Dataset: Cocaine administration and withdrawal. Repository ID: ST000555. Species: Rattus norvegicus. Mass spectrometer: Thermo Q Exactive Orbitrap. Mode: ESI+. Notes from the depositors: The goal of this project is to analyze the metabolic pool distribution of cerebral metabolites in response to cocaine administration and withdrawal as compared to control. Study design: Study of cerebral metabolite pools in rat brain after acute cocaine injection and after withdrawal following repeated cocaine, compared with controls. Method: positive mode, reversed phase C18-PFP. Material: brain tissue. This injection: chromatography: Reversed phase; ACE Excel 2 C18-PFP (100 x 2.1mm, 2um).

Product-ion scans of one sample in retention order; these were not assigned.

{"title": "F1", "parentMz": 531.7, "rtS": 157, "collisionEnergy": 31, "mass_to_charge": [156.1, 350.3, 377.2, 430.4, 445.7, 449.2, 462.1, 471.2, 480.0, 482.9, 485.9, 488.6, 490.3, 491.2, 507.0, 508.2, 510.2, 519.6], "height": [2, 2, 3, 5, 3, 2, 2, 2, 7, 2, 3, 7, 5, 2, 2, 3, 1, 100]}

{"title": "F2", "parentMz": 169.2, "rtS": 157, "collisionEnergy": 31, "mass_to_charge": [150.2, 151.1, 152.1], "height": [19, 100, 1]}

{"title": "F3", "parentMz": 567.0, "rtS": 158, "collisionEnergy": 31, "mass_to_charge": [177.2, 205.0, 333.1, 334.1, 443.0, 483.8, 506.8, 511.5, 513.1, 515.8, 548.7, 549.4, 551.3, 557.7, 558.4], "height": [5, 11, 7, 1, 1, 2, 1, 100, 2, 22, 2, 1, 1, 7, 5]}

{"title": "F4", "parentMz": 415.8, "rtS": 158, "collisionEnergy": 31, "mass_to_charge": [249.2, 265.1, 329.0, 330.3, 354.5, 355.9, 357.2, 368.9, 371.2, 384.4, 385.5, 386.5, 387.9, 397.1, 398.1, 399.1, 406.0, 406.8], "height": [4, 7, 5, 5, 5, 100, 14, 5, 7, 5, 5, 5, 6, 38, 47, 20, 9, 7]}

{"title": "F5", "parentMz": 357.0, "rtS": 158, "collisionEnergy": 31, "mass_to_charge": [340.1], "height": [100]}

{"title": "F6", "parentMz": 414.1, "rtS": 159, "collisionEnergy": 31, "mass_to_charge": [249.2, 327.5, 328.3, 337.1, 338.1, 339.3, 340.2, 355.0, 357.3, 367.3, 368.3, 369.3, 387.4, 395.2, 395.9, 397.1, 398.1, 404.5], "height": [11, 6, 19, 12, 14, 8, 11, 100, 8, 6, 10, 9, 6, 14, 37, 51, 6, 6]}

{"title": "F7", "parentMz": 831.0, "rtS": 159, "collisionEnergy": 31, "mass_to_charge": [241.2, 266.2, 294.2, 322.2, 340.1, 341.1, 353.1, 357.0, 358.1, 415.6, 649.1, 650.2, 708.0, 712.8, 753.9, 769.9, 771.2, 771.8], "height": [2, 2, 10, 15, 94, 6, 5, 100, 7, 8, 5, 4, 2, 7, 2, 11, 24, 71]}

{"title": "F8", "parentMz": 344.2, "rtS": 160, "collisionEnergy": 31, "mass_to_charge": [327.2], "height": [100]}

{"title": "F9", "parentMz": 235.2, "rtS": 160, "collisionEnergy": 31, "mass_to_charge": [86.1, 87.1], "height": [100, 3]}

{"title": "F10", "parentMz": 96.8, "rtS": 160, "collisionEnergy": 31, "mass_to_charge": [55.2, 68.1, 69.2, 70.2, 78.4, 79.2, 79.8], "height": [30, 15, 100, 5, 7, 64, 11]}

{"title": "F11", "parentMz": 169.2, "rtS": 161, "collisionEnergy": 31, "mass_to_charge": [150.2, 151.1, 152.1], "height": [34, 100, 3]}

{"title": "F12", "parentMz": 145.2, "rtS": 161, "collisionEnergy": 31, "mass_to_charge": [85.1, 86.1, 99.1, 103.1, 127.1], "height": [100, 6, 3, 5, 47]}
